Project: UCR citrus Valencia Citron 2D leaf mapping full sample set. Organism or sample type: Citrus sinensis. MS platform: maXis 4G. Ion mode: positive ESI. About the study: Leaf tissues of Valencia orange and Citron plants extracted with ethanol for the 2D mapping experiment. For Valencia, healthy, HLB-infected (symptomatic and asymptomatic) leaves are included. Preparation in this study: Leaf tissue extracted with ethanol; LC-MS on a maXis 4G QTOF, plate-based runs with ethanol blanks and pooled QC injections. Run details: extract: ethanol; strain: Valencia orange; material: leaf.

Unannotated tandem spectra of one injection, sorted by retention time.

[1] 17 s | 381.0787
mz,intensity
85.028,4
127.036,3
132.042,3
145.045,3
148.050,4
151.063,3
176.069,11
193.073,3
203.052,11
221.064,4
307.009,5
323.067,3
338.029,4
381.079,100

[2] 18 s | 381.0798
mz,intensity
98.985,20
123.040,10
126.976,9
133.049,11
148.038,12
148.074,13
150.055,27
176.070,77
176.945,10
177.082,11
179.017,11
203.057,11
221.129,49
381.083,100

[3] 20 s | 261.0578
mz,intensity
127.053,2
129.101,4
133.062,7
147.052,3
147.114,4
162.025,3
188.997,3
204.043,6
217.064,2
223.009,4
243.048,17
261.056,100

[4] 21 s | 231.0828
mz,intensity
162.970,9
164.977,9
231.082,100

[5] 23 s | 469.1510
mz,intensity
144.115,6
192.963,7
195.922,6
203.021,6
231.049,5
231.084,48
237.931,6
261.057,100
261.091,10
262.065,18
277.014,6
353.060,6
424.050,7
455.151,8

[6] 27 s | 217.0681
mz,intensity
86.095,10
101.022,9
130.939,9
142.951,7
144.956,10
145.015,10
171.044,9
188.992,11
191.014,8
198.155,11
200.996,10
201.118,9
203.024,8
217.070,100

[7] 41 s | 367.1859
mz,intensity
132.083,2
134.064,1
160.075,18
161.078,3
174.993,1
205.137,2
308.953,1
322.128,13
323.125,3
324.123,1
334.978,1
365.101,1
367.187,100

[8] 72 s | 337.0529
mz,intensity
116.068,6
163.041,9
188.115,7
193.054,8
206.036,8
213.004,6
237.092,6
239.022,6
260.998,9
275.987,6
288.084,9
289.104,7
330.944,6
337.053,100

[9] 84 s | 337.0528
mz,intensity
84.080,5
177.056,6
181.087,4
251.097,4
258.949,4
281.142,5
285.006,5
308.852,3
320.028,6
328.998,3
337.054,100

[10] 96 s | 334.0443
mz,intensity
79.051,8
105.033,100
106.036,22
123.046,9
129.015,10
147.027,22
149.060,14
193.029,8
203.006,8
216.012,8
230.980,15
267.007,23
297.056,24
327.039,11

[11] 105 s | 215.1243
mz,intensity
84.934,8
109.094,12
132.961,14
138.103,18
149.982,9
152.940,14
197.028,8
215.125,100

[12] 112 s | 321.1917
mz,intensity
128.114,7
129.107,5
132.989,4
145.023,4
150.010,4
177.054,29
178.055,8
186.050,4
255.046,7
281.147,4
288.066,4
297.039,4
319.237,4
321.192,100

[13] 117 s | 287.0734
mz,intensity
105.030,13
147.033,10
152.045,11
177.053,16
195.905,12
206.988,10
210.168,11
223.011,10
263.026,10
267.059,11
269.052,12
272.082,15
281.914,13
287.073,100

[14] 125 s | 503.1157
mz,intensity
151.044,59
163.058,46
202.989,100
215.033,46
251.986,54
268.990,49
317.947,62
319.134,54
359.025,64
384.088,95
424.963,51
426.948,46
485.083,59
488.167,54

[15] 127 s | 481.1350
mz,intensity
125.063,41
151.038,100
176.048,46
177.014,62
193.052,47
195.026,84
207.106,55
249.038,58
253.069,67
297.059,54
313.073,46
343.075,46
397.087,57
463.118,64

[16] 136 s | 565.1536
mz,intensity
283.060,31
284.067,21
285.022,25
285.067,11
297.073,12
313.069,100
314.075,32
379.077,18
398.100,12
415.101,30
416.108,13
433.112,75
434.115,28
565.147,54

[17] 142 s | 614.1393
mz,intensity
287.055,100
288.058,18
303.052,57
324.998,15
343.014,29
344.016,9
360.751,10
361.026,11
362.036,24
379.038,10
449.103,37
450.115,16
460.079,9
614.148,12

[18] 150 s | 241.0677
mz,intensity
131.007,14
148.998,10
157.050,13
159.054,13
172.036,14
173.964,13
175.972,12
177.012,16
177.959,19
181.046,35
200.969,18
224.038,12
238.914,11
241.064,100

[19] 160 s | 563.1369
mz,intensity
145.024,36
149.060,13
163.039,12
171.084,7
177.054,100
178.062,10
196.066,6
298.150,8
319.227,7
379.062,8
382.929,6
508.339,8
513.160,7
525.197,8

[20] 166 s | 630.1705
mz,intensity
129.054,18
153.017,18
177.053,17
303.085,100
304.090,19
331.102,11
359.044,20
377.061,15
395.064,13
465.142,11
476.114,56
477.118,10
483.105,11
630.164,16

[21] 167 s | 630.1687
mz,intensity
85.027,17
153.016,16
301.068,32
302.070,14
303.085,100
304.089,15
359.042,44
360.040,18
377.056,16
395.053,14
431.135,17
449.146,14
465.139,27
476.114,23

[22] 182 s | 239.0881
mz,intensity
145.103,7
157.086,8
160.994,8
177.013,7
181.079,7
187.095,7
190.047,10
191.018,7
191.041,12
200.155,8
215.023,8
216.982,8
236.142,8
239.088,100

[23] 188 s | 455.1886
mz,intensity
177.058,13
191.102,12
195.178,10
252.909,10
332.982,12
333.199,12
352.111,10
362.121,12
369.150,15
370.160,18
392.131,10
440.377,13
453.212,12
455.187,100

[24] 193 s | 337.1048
mz,intensity
120.092,12
158.010,9
172.989,9
177.054,22
194.035,11
215.019,12
219.017,11
240.039,9
259.050,9
264.114,9
297.081,12
315.153,10
325.025,10
337.103,100

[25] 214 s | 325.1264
mz,intensity
105.034,9
132.046,7
137.065,7
138.063,6
145.024,7
167.974,6
177.057,21
192.024,6
242.111,9
250.103,10
283.135,6
295.024,7
303.858,8
325.125,100

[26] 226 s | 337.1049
mz,intensity
105.031,10
150.068,11
163.040,15
177.054,12
189.165,9
203.049,12
221.113,10
241.019,10
249.072,10
273.056,12
279.036,8
301.068,15
331.220,9
337.108,100

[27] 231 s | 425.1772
mz,intensity
137.142,9
178.934,7
265.923,12
269.136,9
279.094,8
285.878,3
289.055,39
291.060,10
304.012,5
352.010,8
387.019,5
403.492,4
425.183,100

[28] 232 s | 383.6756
mz,intensity
87.044,4
152.995,4
177.047,4
195.122,4
241.107,6
253.108,5
266.125,4
285.141,6
311.977,4
353.171,6
360.669,5
375.179,4
376.193,6
383.675,100

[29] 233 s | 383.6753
mz,intensity
176.053,7
213.068,15
217.157,7
244.974,7
256.091,7
284.897,7
288.041,7
306.143,7
311.988,9
361.179,7
368.676,12
374.671,23
376.345,7
383.674,100

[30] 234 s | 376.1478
mz,intensity
130.067,25
131.066,8
211.134,8
246.065,14
246.977,7
251.075,10
266.079,8
274.879,12
275.093,12
279.068,7
307.110,9
345.062,14
373.654,13
376.147,100

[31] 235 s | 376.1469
mz,intensity
117.069,12
130.064,45
212.031,8
234.111,15
264.042,7
284.122,11
288.098,10
302.039,8
339.061,8
349.174,10
360.145,14
362.149,12
365.658,14
376.144,100

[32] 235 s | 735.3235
mz,intensity
122.029,8
184.074,14
270.125,8
328.149,8
332.116,13
423.034,8
437.078,11
560.255,10
571.597,9
572.113,11
610.276,12
688.082,8
707.313,10
735.319,100

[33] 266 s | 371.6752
mz,intensity
86.095,6
177.061,6
179.094,5
214.043,7
217.085,7
241.070,5
276.161,5
326.130,5
327.147,5
328.153,5
340.674,5
349.659,8
369.291,5
371.674,100

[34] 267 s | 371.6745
mz,intensity
254.116,7
294.120,7
327.166,7
327.652,13
328.173,6
336.669,6
340.655,15
341.157,11
344.094,6
348.674,7
349.659,21
358.109,6
362.676,12
371.676,100

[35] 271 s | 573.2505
mz,intensity
240.923,9
241.045,9
271.121,9
291.196,8
297.874,8
318.091,10
348.171,9
354.121,11
412.269,9
428.992,9
504.885,9
512.376,9
555.144,9
573.252,100

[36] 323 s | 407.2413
mz,intensity
177.051,7
185.921,7
194.060,7
244.136,10
263.030,7
269.057,7
314.945,7
335.087,6
339.060,7
343.965,9
372.981,8
376.093,10
389.198,8
407.239,100

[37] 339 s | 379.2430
mz,intensity
147.046,3
280.795,3
288.102,3
298.016,3
319.906,4
334.158,4
337.181,5
340.091,3
347.228,4
359.112,12
360.132,4
373.981,4
374.350,3
379.246,100

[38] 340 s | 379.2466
mz,intensity
129.129,7
199.070,8
257.917,6
277.084,11
278.964,14
285.074,12
292.941,5
323.137,6
326.943,8
330.003,11
351.873,9
379.248,100

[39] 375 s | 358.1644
mz,intensity
108.089,8
132.023,7
156.037,21
199.016,8
218.018,7
219.051,8
220.991,7
228.058,17
237.060,6
251.912,7
277.071,9
279.233,7
293.055,7
358.166,100

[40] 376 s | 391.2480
mz,intensity
99.985,5
117.032,7
207.036,4
271.923,10
313.071,6
314.911,5
331.881,6
333.053,8
339.028,3
359.015,6
359.075,5
373.191,4
389.130,17
391.246,100

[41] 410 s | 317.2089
mz,intensity
212.458,6
299.193,17
315.187,4
317.209,100

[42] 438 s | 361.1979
mz,intensity
123.115,7
178.992,8
200.858,8
212.008,7
219.991,9
233.155,10
239.140,9
265.058,10
271.008,9
317.828,10
317.950,7
335.179,9
337.136,8
361.194,100

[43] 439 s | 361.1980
mz,intensity
146.081,6
157.129,9
176.910,6
179.969,6
225.041,5
237.213,6
275.104,5
281.118,7
307.996,7
319.907,12
332.113,9
333.876,10
347.837,8
361.197,100

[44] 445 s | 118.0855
mz,intensity
76.932,5
118.086,100

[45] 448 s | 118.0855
mz,intensity
96.527,6
118.085,100

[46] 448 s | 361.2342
mz,intensity
97.066,9
121.065,9
125.033,7
129.957,10
171.055,9
247.121,7
268.952,9
281.854,7
288.031,10
308.162,12
335.255,8
344.093,8
345.967,8
361.237,100

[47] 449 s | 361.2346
mz,intensity
175.146,6
203.000,5
208.051,4
253.934,4
278.885,4
295.971,6
312.992,5
324.073,5
332.126,9
333.930,4
335.248,9
339.187,4
348.275,6
361.237,100

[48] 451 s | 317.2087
mz,intensity
97.988,9
98.976,14
120.979,10
125.987,11
152.887,10
195.006,14
219.178,15
231.014,12
234.077,14
237.950,12
283.128,15
306.061,10
313.194,13
317.212,100

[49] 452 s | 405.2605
mz,intensity
95.086,5
130.888,9
175.154,13
186.996,7
253.964,5
307.914,11
319.228,10
339.730,8
341.233,7
357.432,8
370.856,6
373.106,6
381.092,7
405.266,100

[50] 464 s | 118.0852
mz,intensity
117.927,5
118.086,100

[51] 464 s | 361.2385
mz,intensity
140.961,4
154.908,4
160.941,4
210.954,7
274.876,3
284.024,5
286.111,4
295.999,4
298.086,4
325.991,5
331.908,4
352.007,4
359.191,5
361.235,100

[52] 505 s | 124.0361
mz,intensity
97.992,21
100.943,28
107.059,50
124.035,100

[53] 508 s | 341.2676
mz,intensity
103.088,9
288.121,9
296.928,11
300.033,9
341.264,100

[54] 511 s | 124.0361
mz,intensity
106.000,100

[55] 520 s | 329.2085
mz,intensity
137.010,7
147.118,11
148.939,11
155.006,14
167.975,10
220.953,8
246.991,7
253.116,9
266.121,9
287.034,8
287.221,7
289.096,8
325.206,11
329.210,100

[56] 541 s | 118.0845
mz,intensity
77.932,11
118.084,100

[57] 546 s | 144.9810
mz,intensity
84.959,14
121.965,100
131.957,30
134.993,6
144.980,59

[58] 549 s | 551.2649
mz,intensity
407.221,2
422.238,2
435.217,3
449.228,2
461.231,4
463.216,6
476.255,2
521.262,2
533.247,4
533.284,3
534.255,4
535.252,2
549.248,11
551.264,100

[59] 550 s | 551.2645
mz,intensity
407.224,2
420.235,2
421.245,3
434.212,2
434.242,2
436.218,2
448.184,2
463.212,4
477.260,2
493.270,2
523.275,2
533.258,4
549.253,16
551.265,100

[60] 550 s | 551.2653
mz,intensity
307.148,2
389.178,2
392.200,2
419.180,3
420.221,3
421.881,2
422.245,2
449.232,4
463.201,4
463.226,4
517.141,3
522.263,3
549.247,24
551.263,100

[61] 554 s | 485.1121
mz,intensity
133.094,6
147.031,9
186.949,7
293.992,9
339.009,7
359.034,7
376.184,6
415.228,7
418.093,7
419.267,7
425.842,8
439.170,8
480.508,7
485.117,100

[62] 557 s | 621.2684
mz,intensity
406.195,9
421.249,13
431.185,12
433.200,9
446.204,10
447.210,23
461.197,23
475.218,12
519.234,13
521.249,17
547.224,16
549.242,10
593.271,17
621.268,100

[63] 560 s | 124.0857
mz,intensity
90.950,11
124.087,100

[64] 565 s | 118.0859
mz,intensity
106.522,13
118.085,100

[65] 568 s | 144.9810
mz,intensity
84.953,5
104.005,4
104.039,6
121.964,100
123.919,7
131.961,24
133.955,6
144.983,54

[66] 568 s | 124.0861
mz,intensity
83.057,6
124.086,100

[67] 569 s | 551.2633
mz,intensity
329.172,6
421.245,8
435.223,9
448.237,5
450.230,5
460.229,10
461.235,6
463.208,9
477.226,6
494.266,9
523.271,10
533.258,23
534.265,10
551.266,100

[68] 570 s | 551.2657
mz,intensity
257.850,4
421.198,8
435.212,8
446.205,5
449.231,4
460.230,8
461.233,6
463.201,7
466.232,4
476.207,5
479.231,4
533.262,26
534.265,10
551.265,100

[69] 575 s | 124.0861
mz,intensity
123.082,24
123.964,10
124.035,14
124.086,100

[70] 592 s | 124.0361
mz,intensity
123.075,12
123.955,20
124.036,38
124.085,100

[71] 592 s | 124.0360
mz,intensity
111.935,14
115.961,21
124.036,100

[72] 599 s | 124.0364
mz,intensity
105.942,43
124.039,100

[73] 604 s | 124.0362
mz,intensity
83.059,25
100.955,30
116.969,22
124.036,100

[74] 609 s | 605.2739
mz,intensity
173.990,10
257.096,8
415.193,9
418.235,9
429.210,10
431.216,18
444.236,16
459.227,9
473.232,19
487.242,10
532.254,10
533.247,29
535.268,11
605.278,100

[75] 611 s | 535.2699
mz,intensity
403.195,3
405.216,4
433.236,3
435.226,5
435.262,8
447.221,11
447.890,4
461.242,6
463.217,3
507.273,9
507.558,3
533.248,5
533.282,4
535.271,100

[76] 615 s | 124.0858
mz,intensity
105.947,5
124.085,100

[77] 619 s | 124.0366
mz,intensity
122.967,13
123.089,7
123.117,4
123.962,13
124.035,12
124.086,100

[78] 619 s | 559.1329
mz,intensity
112.998,7
164.989,5
209.022,6
227.037,5
229.023,4
249.751,5
287.006,7
301.054,5
324.765,5
339.987,8
373.096,6
418.065,5
443.164,6
559.129,100

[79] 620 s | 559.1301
mz,intensity
224.065,4
226.051,2
237.985,2
253.101,2
289.999,3
301.046,2
371.081,3
372.096,3
372.123,2
373.094,4
374.211,2
471.957,3
512.712,2
559.131,100

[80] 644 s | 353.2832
mz,intensity
75.021,12
99.061,20
117.074,13
129.073,13
205.046,17
237.980,11
295.282,14
301.251,11
313.305,20
313.797,9
328.325,9
331.187,15
331.296,100
332.306,16

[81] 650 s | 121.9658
mz,intensity
82.063,4
100.937,7
119.017,9
121.967,100

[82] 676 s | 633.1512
mz,intensity
91.065,4
225.095,4
285.017,4
371.104,3
372.102,3
373.094,5
375.096,4
468.680,3
475.115,3
532.039,4
581.154,3
594.923,3
631.359,3
633.152,100

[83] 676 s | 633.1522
mz,intensity
191.000,2
223.066,2
224.062,2
225.051,2
226.044,2
356.069,5
358.065,2
371.114,2
373.100,6
374.099,3
445.128,2
570.465,2
602.505,2
633.153,100

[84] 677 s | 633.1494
mz,intensity
162.965,3
223.063,3
225.046,3
239.114,2
268.997,2
359.021,2
361.025,4
371.101,4
372.095,4
373.092,4
377.879,2
459.041,2
631.270,4
633.151,100

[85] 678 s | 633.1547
mz,intensity
184.895,5
226.031,7
295.129,8
301.068,5
353.285,6
357.083,6
445.099,5
543.955,5
574.292,5
581.431,6
589.368,5
592.315,5
631.429,11
633.149,100

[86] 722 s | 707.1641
mz,intensity
80.945,3
168.052,4
202.896,3
285.009,4
286.835,4
299.066,3
317.876,4
340.947,3
343.013,4
373.103,5
431.080,4
602.732,3
705.467,3
707.170,100

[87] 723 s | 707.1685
mz,intensity
158.974,3
224.054,2
225.043,2
226.042,2
265.110,2
285.017,2
301.085,2
355.079,3
356.072,3
372.102,4
373.114,2
445.131,2
466.198,2
707.169,100

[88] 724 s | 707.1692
mz,intensity
223.064,4
226.044,2
227.038,2
267.998,2
298.081,2
301.061,2
355.085,2
357.050,2
358.964,2
371.101,5
373.090,3
374.090,2
618.770,2
707.168,100

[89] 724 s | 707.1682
mz,intensity
151.050,3
216.920,2
237.980,2
267.008,3
293.075,3
325.216,3
355.071,4
357.062,3
371.098,4
431.091,3
509.800,2
564.545,3
634.949,3
707.167,100

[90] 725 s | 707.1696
mz,intensity
200.019,5
287.076,6
305.206,6
322.909,5
357.062,9
408.895,6
414.786,6
441.284,5
448.112,5
666.031,6
673.529,6
692.395,6
704.332,6
707.171,100

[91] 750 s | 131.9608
mz,intensity
118.966,6
121.966,100
122.971,6
131.957,20
